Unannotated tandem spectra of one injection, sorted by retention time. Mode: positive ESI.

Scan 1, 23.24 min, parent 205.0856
dominant (> 20 %) at m/z 109.0724 121.0736 135.1501 147.0509 149.0704 187.0863 201.1092.
intermediate (5–20 %) at m/z 57.0765 81.0220 97.1144 105.0945 123.0947 145.0584 159.1613 163.0396 163.9305 200.1128.
minor (≤ 5 %) at m/z 133.0374 188.2174.

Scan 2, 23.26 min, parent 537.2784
dominant (> 20 %) at m/z 295.1107 296.1353 399.2358 400.1718 505.1287 520.2989 521.1500.
intermediate (5–20 %) at m/z 167.0331 193.0566 194.0436 281.0222 283.0163 297.1615 298.1165 313.1278 314.1993 321.1623 322.1322 400.8097 418.2014.
minor (≤ 5 %) at m/z 310.1403 417.2811.

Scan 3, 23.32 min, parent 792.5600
dominant (> 20 %) at m/z 606.6542 607.6252.
intermediate (5–20 %) at m/z 605.6039 774.5242.
minor (≤ 5 %) at m/z 734.5465 775.7960.

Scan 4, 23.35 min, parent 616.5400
dominant (> 20 %) at m/z 476.4855 502.5452 503.4994 504.4582.
intermediate (5–20 %) at m/z 461.4901 475.4676 477.4598.
minor (≤ 5 %) at m/z 140.1160 364.3283 460.5146 462.5133 505.1731 600.7202.

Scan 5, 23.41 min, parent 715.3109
dominant (> 20 %) at m/z 622.3589 698.2517.
intermediate (5–20 %) at m/z 635.4479 642.3323.
minor (≤ 5 %) at m/z 696.8501 699.0431.

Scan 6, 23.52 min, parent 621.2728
dominant (> 20 %) at m/z 565.2103 621.2721.
intermediate (5–20 %) at m/z 377.0540 433.1168 509.1482.
minor (≤ 5 %) at m/z 369.1820.

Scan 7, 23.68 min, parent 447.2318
dominant (> 20 %) at m/z 309.2396 327.1801 429.2422.
intermediate (5–20 %) at m/z 193.0564 231.0967 253.0739 325.1770 431.2307.
minor (≤ 5 %) at m/z 117.0349 141.0799 205.1659 209.1325 221.0896 289.1252 307.1884 326.2549 328.3755 353.2147 389.3763 391.2603 411.3742 430.2807.

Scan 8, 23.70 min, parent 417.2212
dominant (> 20 %) at m/z 117.0459 207.1274 223.1108 233.1431 297.1447 311.1736 354.3633 399.2895.
intermediate (5–20 %) at m/z 105.0439 167.0888 193.1223 195.1035 209.1243 211.0741 219.1354 295.1602 321.1734 336.3477 339.2888 361.2425 381.3866 400.4178.

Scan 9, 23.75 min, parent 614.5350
dominant (> 20 %) at m/z 475.4553 502.4836.
intermediate (5–20 %) at m/z 460.4491 501.4573 503.4663.
minor (≤ 5 %) at m/z 140.1229 363.3546 476.4287 599.4465.

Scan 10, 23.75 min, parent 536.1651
dominant (> 20 %) at m/z 149.0446 281.0507 299.0613 415.0359.
intermediate (5–20 %) at m/z 167.0552 221.0841 223.0632 239.0949 341.0170 344.9760 359.0279.
minor (≤ 5 %) at m/z 225.0426 326.9647 355.0687 503.1070.

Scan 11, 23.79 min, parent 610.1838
dominant (> 20 %) at m/z 221.0838 285.0089 299.0610 355.0692.
intermediate (5–20 %) at m/z 149.0445 167.0550 239.0943 281.0504 344.9756 400.9837 415.0353 418.9942.
minor (≤ 5 %) at m/z 225.0427 266.9983 489.0552.

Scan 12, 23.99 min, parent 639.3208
dominant (> 20 %) at m/z 583.3395 611.4048.
intermediate (5–20 %) at m/z 369.2060 621.3310.
minor (≤ 5 %) at m/z 433.1970 527.2079 612.3051.

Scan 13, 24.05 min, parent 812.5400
dominant (> 20 %) at m/z 207.9558 605.5764 627.5601 714.6185 725.5851.
intermediate (5–20 %) at m/z 184.0558 454.2853 645.7300.
minor (≤ 5 %) at m/z 528.3931 548.3757 606.5879 726.4648 727.3192 753.6774 794.5708 795.4797.

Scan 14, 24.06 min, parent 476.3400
dominant (> 20 %) at m/z 403.2241 459.3291.
intermediate (5–20 %) at m/z 364.2887 420.2682 458.4676.
minor (≤ 5 %) at m/z 237.1056 347.2464 363.2553 419.2562 441.3503 457.3490 460.2439.

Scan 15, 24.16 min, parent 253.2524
dominant (> 20 %) at m/z 95.1044 97.0751 109.0833 123.0987 235.1933.
intermediate (5–20 %) at m/z 67.0396 111.1508 137.1623 151.1656 165.1193 169.1508 183.1845 193.2335 195.0931 197.1686 207.2387 211.1336 217.1228 225.1662.
minor (≤ 5 %) at m/z 57.0882 141.1744 236.2040.

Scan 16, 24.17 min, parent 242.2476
dominant (> 20 %) at m/z 185.0725 186.1166 200.2127 224.1214 225.1318.
intermediate (5–20 %) at m/z 85.0881 97.1307 130.1368 136.8928 138.9177 158.2044 169.0322 172.1583 182.1132 196.0870 206.1783 207.2310.
minor (≤ 5 %) at m/z 58.0444 85.9919 88.1160 183.2267 211.0918.

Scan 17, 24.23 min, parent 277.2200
dominant (> 20 %) at m/z 175.0885 259.1566.
intermediate (5–20 %) at m/z 111.0713 135.0306 146.0767 149.0677 150.9881 163.1144 165.0649 203.1023.
minor (≤ 5 %) at m/z 69.0634 132.1492 137.0970 147.1158 161.1287 177.1445 191.1475 207.2373 217.1112 221.1527 235.2082 260.1031.

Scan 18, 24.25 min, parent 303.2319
dominant (> 20 %) at m/z 201.1147 202.0803 303.2306.
intermediate (5–20 %) at m/z 219.1705 220.1267 286.2585 287.1807.
minor (≤ 5 %) at m/z 173.1217 246.1811.

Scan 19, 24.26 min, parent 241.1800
dominant (> 20 %) at m/z 185.0837 223.1600.
intermediate (5–20 %) at m/z 167.1035 181.1849 182.1404 205.2078.
minor (≤ 5 %) at m/z 137.0921 142.1365 149.1016 183.1788 185.7955 195.2028 199.1944 203.2054 224.1830.

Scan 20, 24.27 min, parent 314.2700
dominant (> 20 %) at m/z 254.2565 278.3258.
intermediate (5–20 %) at m/z 93.0325 95.0932 99.0982 100.0802 105.1077 109.0921 121.0250 135.1637 144.8111 161.1642 177.2189 180.1737 188.1901 227.1887 233.2303 248.2058 279.3415 297.9070.
minor (≤ 5 %) at m/z 127.1057 224.1430.

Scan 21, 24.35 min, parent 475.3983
dominant (> 20 %) at m/z 321.2684 363.3053 419.2101 457.3295 460.4753.
intermediate (5–20 %) at m/z 209.1478 364.3589 403.4136 458.3942.
minor (≤ 5 %) at m/z 326.2540 401.3412 415.3324 417.3959 439.4240 443.2983 456.3525 461.4079.

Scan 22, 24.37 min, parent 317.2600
dominant (> 20 %) at m/z 242.1479 243.1480.
intermediate (5–20 %) at m/z 191.0567 241.1610 260.1276 261.1467 299.1226.
minor (≤ 5 %) at m/z 185.1671 186.1112 187.1236.

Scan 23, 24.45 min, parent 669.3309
dominant (> 20 %) at m/z 331.1298 369.1818 377.0905 387.1922 433.1530 583.2571 639.3196.
intermediate (5–20 %) at m/z 181.0253 527.1945 613.2679 669.3295.
minor (≤ 5 %) at m/z 117.0097 283.1090 313.1195 321.0279 621.3096.

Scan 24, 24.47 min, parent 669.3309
dominant (> 20 %) at m/z 613.3025 639.3477.
intermediate (5–20 %) at m/z 433.1781 583.2729.
minor (≤ 5 %) at m/z 387.2294 651.3968.

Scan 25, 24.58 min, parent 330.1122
dominant (> 20 %) at m/z 210.0963 312.2523 313.2432.
intermediate (5–20 %) at m/z 74.0626 100.1013 135.0277 169.1182 209.0991 218.2427 245.0742 246.2429 252.2947 256.1521 268.2966 269.3087 270.2900 274.1277 288.1932 294.2448 295.2401 316.1958.
minor (≤ 5 %) at m/z 285.2520.

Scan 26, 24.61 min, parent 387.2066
dominant (> 20 %) at m/z 309.1602 331.1192 368.3458 369.2752 370.2622.
intermediate (5–20 %) at m/z 163.1273 221.1167 233.0560 255.2018 267.2404 301.2762 313.2823 317.3795 327.2598 329.2332 341.2847 345.1842 346.2394 351.1889 355.3269 359.3026 373.2687.

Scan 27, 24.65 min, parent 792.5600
dominant (> 20 %) at m/z 607.6646.
intermediate (5–20 %) at m/z 605.6619 606.6758 774.6804.
minor (≤ 5 %) at m/z 694.7168 707.7607 733.5443 734.4718 749.6136 775.3821.

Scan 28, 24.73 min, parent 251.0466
dominant (> 20 %) at m/z 233.1381.
intermediate (5–20 %) at m/z 105.0754 123.1436 133.0085 137.1525 151.1643 153.1333 175.0568 177.1368 193.0901 195.1664 205.1159 207.2086 209.1441.
minor (≤ 5 %) at m/z 149.0544 163.1383 165.0741 167.1693 191.2162 215.1700 232.2771 234.1703.

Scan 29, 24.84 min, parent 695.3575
dominant (> 20 %) at m/z 594.4592 621.3640 639.3940 677.5127 695.3636.
intermediate (5–20 %) at m/z 369.2713 571.5641 579.2210 583.2902 597.5948 605.2667 610.4507 619.2994 622.3489 632.1927 634.9294 635.5664 658.8275 660.5057 664.5826 676.5056 678.6929.

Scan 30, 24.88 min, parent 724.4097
dominant (> 20 %) at m/z 599.6331 625.6636 637.3646 690.5718 706.5399 707.5771.
intermediate (5–20 %) at m/z 356.2164 357.3160 364.3418 600.5417 611.6604 626.5951 647.3457 663.4575 664.5269 665.7421 666.5670 675.5686 681.5676 688.4484 689.5597 705.4993.

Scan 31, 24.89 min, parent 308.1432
dominant (> 20 %) at m/z 154.1092 168.1221 209.2501 224.2628 237.2581 243.7888 278.2453 289.3264 290.2654.
intermediate (5–20 %) at m/z 95.1331 141.1865 182.2094 192.1923 206.1491 223.2086 239.1400 248.1779 249.2673 250.1486 252.2593 262.3234 266.3020.

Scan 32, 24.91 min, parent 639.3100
dominant (> 20 %) at m/z 527.1855 582.2455 583.2481.
intermediate (5–20 %) at m/z 394.0888 395.0909 526.1828 639.3109.
minor (≤ 5 %) at m/z 337.0234 338.0266 393.0858 471.1232.

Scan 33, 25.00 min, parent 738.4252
dominant (> 20 %) at m/z 102.0913 102.1274 103.9785 118.1224 173.9487 303.9043 413.0283 469.0952 525.1616 584.5894.

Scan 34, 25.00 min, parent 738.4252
dominant (> 20 %) at m/z 637.4756 659.4066 660.4170 678.5835 720.5519 721.4943.
intermediate (5–20 %) at m/z 267.1846 394.1498 446.1346 578.2379 616.4258 626.4053 634.5616 664.5278 667.9412 679.6526 680.5660 682.5156 689.6312 702.6466 706.4147 719.8632.

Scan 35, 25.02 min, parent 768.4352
dominant (> 20 %) at m/z 184.0154 465.4269 627.6227 628.4436 659.4464 709.5663 710.5551 750.7289 751.5959.
intermediate (5–20 %) at m/z 483.2601 639.4072 656.5068 660.4185 664.3596 681.6188 683.4049 694.5582 708.6345 725.6288 733.4664 749.6992 760.0400.

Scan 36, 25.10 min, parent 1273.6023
dominant (> 20 %) at m/z 581.2650 637.3638.
intermediate (5–20 %) at m/z 525.1942.
minor (≤ 5 %) at m/z 638.1055.

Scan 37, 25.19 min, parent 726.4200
dominant (> 20 %) at m/z 390.2254 627.6769 628.7050 637.3834 638.3985 666.5962 667.5547 699.1927 708.6138.
intermediate (5–20 %) at m/z 364.1654 428.8243 605.6892 624.5023 660.6051 677.5615 687.8431 691.5017 692.6226 694.5463 696.7008 700.3542 709.6194.

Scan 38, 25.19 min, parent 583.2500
dominant (> 20 %) at m/z 337.0233 338.0266 393.0855 394.0889 526.1831 527.1857 583.2484.
intermediate (5–20 %) at m/z 147.1165 239.0464 339.0280 395.0911 469.1167 470.1205 471.1234 525.1793.
minor (≤ 5 %) at m/z 148.1199 189.1631 240.0496 295.1090 296.1125.

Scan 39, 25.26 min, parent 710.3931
dominant (> 20 %) at m/z 637.3317.
intermediate (5–20 %) at m/z 654.5308 691.6621 692.6255 693.4437 701.7181.
minor (≤ 5 %) at m/z 439.2997 525.5493 595.6685 638.2916 639.5314 650.6770 652.3989 653.3352 659.4462 673.9519 675.5540 679.8718.

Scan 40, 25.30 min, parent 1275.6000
dominant (> 20 %) at m/z 581.3494 582.3757 637.3503 638.3876 639.4023.
intermediate (5–20 %) at m/z 470.3784 525.2603 526.4503 527.2653 583.4019.
minor (≤ 5 %) at m/z 338.1321 471.4244 540.1000 640.4514 927.6385 1203.4120 1217.9283.

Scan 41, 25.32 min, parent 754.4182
dominant (> 20 %) at m/z 390.2247 695.4883 736.5376 737.5975.
intermediate (5–20 %) at m/z 364.1160 365.3019 391.2724 526.1564 571.6120 620.3644 637.4397 653.1957 659.5356 660.3046 678.5928 681.3131 694.2404 698.3309 699.2975 710.4775 724.5073 745.2468.

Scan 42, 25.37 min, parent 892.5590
dominant (> 20 %) at m/z 525.1787 581.2413 637.3040.
intermediate (5–20 %) at m/z 256.2626 393.0850.
minor (≤ 5 %) at m/z 207.9975 353.9581 469.1115 659.2826.

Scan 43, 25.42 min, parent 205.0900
dominant (> 20 %) at m/z 135.0895 149.0353.
intermediate (5–20 %) at m/z 107.0916 121.1173 123.1464 145.0663 149.8842 163.1552 187.2392 200.1698.
minor (≤ 5 %) at m/z 132.9529 159.2071 190.1513 197.9401 201.1972.

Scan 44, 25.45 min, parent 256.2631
dominant (> 20 %) at m/z 186.1973 196.0396 200.2261 238.2882.
intermediate (5–20 %) at m/z 74.0656 83.1048 116.0492 172.1788 175.1080 221.2332 239.2151.

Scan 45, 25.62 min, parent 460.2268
dominant (> 20 %) at m/z 220.0533 236.0910 238.0815.
intermediate (5–20 %) at m/z 117.0490 191.0444 206.0474 223.0790 237.0924 254.0720 442.3206.
minor (≤ 5 %) at m/z 193.0678 207.0791 208.0455 220.9227 292.1418 443.2792.

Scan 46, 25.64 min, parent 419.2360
dominant (> 20 %) at m/z 117.0230 221.1030 297.1260.
intermediate (5–20 %) at m/z 193.1007 219.0735 401.2899.
minor (≤ 5 %) at m/z 181.1084 297.8967 323.1928.

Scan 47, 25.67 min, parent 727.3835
dominant (> 20 %) at m/z 669.4312 670.4036.
intermediate (5–20 %) at m/z 390.3057 668.5558 709.8124 710.6907.
minor (≤ 5 %) at m/z 339.3371 630.6516 671.3959.

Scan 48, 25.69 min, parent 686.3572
dominant (> 20 %) at m/z 133.0857 149.0446 357.0668 359.0280 361.0249 431.0866 569.4014 571.4047.
intermediate (5–20 %) at m/z 167.0546 177.1118 221.0832 225.0426 239.0938 255.2325 285.0094 299.0624 341.0163 342.0205 343.0163 355.0695 356.0717 360.0276.

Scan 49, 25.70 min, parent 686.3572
dominant (> 20 %) at m/z 669.5259.
intermediate (5–20 %) at m/z 429.1065 430.1087 431.0880 569.4419 571.4504 668.5027.
minor (≤ 5 %) at m/z 299.3012 341.1090 343.2277 355.0449 356.0618 357.1346 431.8503 459.3558 625.6758 628.4940.

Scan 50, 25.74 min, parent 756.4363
dominant (> 20 %) at m/z 669.4266 697.5864.
intermediate (5–20 %) at m/z 184.1061 392.4001 573.5565 696.6022 698.5652 738.5197.
minor (≤ 5 %) at m/z 364.3047 385.3105 390.3890 571.8623 592.3412 627.6173 636.4764 695.4141 700.2183 720.5668 739.4674.

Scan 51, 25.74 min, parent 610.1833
dominant (> 20 %) at m/z 221.0841 285.0092 299.0613 355.0696.
intermediate (5–20 %) at m/z 149.0447 239.0947 281.0507 344.9760 400.9843 415.0360 418.9948.
minor (≤ 5 %) at m/z 167.0551 225.0426 266.9987 489.0558.

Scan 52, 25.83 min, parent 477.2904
dominant (> 20 %) at m/z 357.1418 373.1381 417.3881 421.2388 459.4081 460.3231.
intermediate (5–20 %) at m/z 255.1941 271.2023 347.2560 355.4137 365.3202 403.2553 404.3000 419.3330 431.3882 441.4373 442.3866 445.4010 458.4732.
minor (≤ 5 %) at m/z 313.0033 363.2872 433.1996.

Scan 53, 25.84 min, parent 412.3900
dominant (> 20 %) at m/z 354.3778 368.2505 394.3274 395.3114.
intermediate (5–20 %) at m/z 238.2832 239.1299 255.2251 273.1134 296.3411 299.2237 301.2332 308.2976 335.3870 352.3647 355.4171 356.3213 367.4012 376.3676 377.3462 393.4109.
minor (≤ 5 %) at m/z 292.1796 365.3645.

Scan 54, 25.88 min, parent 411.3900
dominant (> 20 %) at m/z 351.2444 393.2606 394.2708.
intermediate (5–20 %) at m/z 291.2465 307.1438 323.2430 333.1393 352.2673 353.2809 355.2698 365.3464 368.3276 369.2182 375.2382.
minor (≤ 5 %) at m/z 279.1431 281.2260 296.3445 309.2940 313.2851 337.2728 366.4042 379.3448.

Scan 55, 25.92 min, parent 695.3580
dominant (> 20 %) at m/z 356.1710 357.1909 541.3363 571.5930 635.3273 637.4615 639.5223 659.6030 676.6472 677.5865 678.5870.
intermediate (5–20 %) at m/z 373.3350 465.4395 510.5777 557.3956 575.4938 583.4351 597.6272 610.4945 636.5112 638.5286 651.4266.

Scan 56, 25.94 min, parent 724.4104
dominant (> 20 %) at m/z 599.6202 604.4772 625.6168 626.6931 665.5640 666.5411 681.6412 689.5469 706.6523 707.5524.
intermediate (5–20 %) at m/z 364.3538 376.3368 591.7824 600.6867 605.4552 639.5233 663.7065 664.5243 675.5352 678.3594 680.6406 705.5637.

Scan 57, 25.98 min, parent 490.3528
dominant (> 20 %) at m/z 347.1437 473.3467.
intermediate (5–20 %) at m/z 472.5428.
minor (≤ 5 %) at m/z 434.2454 458.3402 471.8328.

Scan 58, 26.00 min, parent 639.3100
dominant (> 20 %) at m/z 527.1857 582.2455 583.2483.
intermediate (5–20 %) at m/z 394.0887 395.0910 526.1832 639.3110.
minor (≤ 5 %) at m/z 337.0230 338.0264 393.0856 471.1223 525.1812.

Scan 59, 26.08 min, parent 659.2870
dominant (> 20 %) at m/z 321.3880 459.4058 460.5219 461.4988 546.5175 601.5135 641.5215 642.5489.
intermediate (5–20 %) at m/z 265.3097 348.3910 377.4045 391.2098 529.4474 547.3686 574.2027 585.5605 598.6340 599.4924 613.5666 615.6398 627.7635 640.4689.

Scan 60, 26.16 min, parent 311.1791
dominant (> 20 %) at m/z 205.0510 233.1175.
intermediate (5–20 %) at m/z 105.0381 167.0123 181.0578 193.0638 207.1006 219.0626 293.2523.
minor (≤ 5 %) at m/z 131.0146 143.0898 155.0857 191.0806 195.1276 275.2456.

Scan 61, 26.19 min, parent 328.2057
dominant (> 20 %) at m/z 267.2676.
intermediate (5–20 %) at m/z 310.3100.
minor (≤ 5 %) at m/z 105.0334 105.0701 310.3452.

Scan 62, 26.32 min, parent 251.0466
dominant (> 20 %) at m/z 233.2274.
intermediate (5–20 %) at m/z 105.0869 137.1231 151.1122 165.1774 175.1888 191.1412 193.1990 209.1225 234.1647.
minor (≤ 5 %) at m/z 133.1747 135.1090 139.1834 141.1013 144.8665 149.0944 153.1689 167.1945 169.2108 173.1021 207.2432 232.2958.

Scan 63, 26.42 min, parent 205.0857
dominant (> 20 %) at m/z 135.1514 145.1799 149.0398 163.1193 163.9858 177.1613 187.2051 188.0855.
intermediate (5–20 %) at m/z 113.1387 119.1078 123.0033 148.1145 161.1775.
minor (≤ 5 %) at m/z 98.1213 108.8896 133.0743 144.1050 199.0449.

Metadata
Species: Homo sapiens
Instrument: LTQ Orbitrap Velos
Extract: MPLEx chloroform/methanol, lipid phase
Treatment: mock infection
Time: 48 h
Material: primary human airway epithelial cells
Method: lipidomics, positive mode, LC-MS/MS, LTQ Orbitrap Velos
Study: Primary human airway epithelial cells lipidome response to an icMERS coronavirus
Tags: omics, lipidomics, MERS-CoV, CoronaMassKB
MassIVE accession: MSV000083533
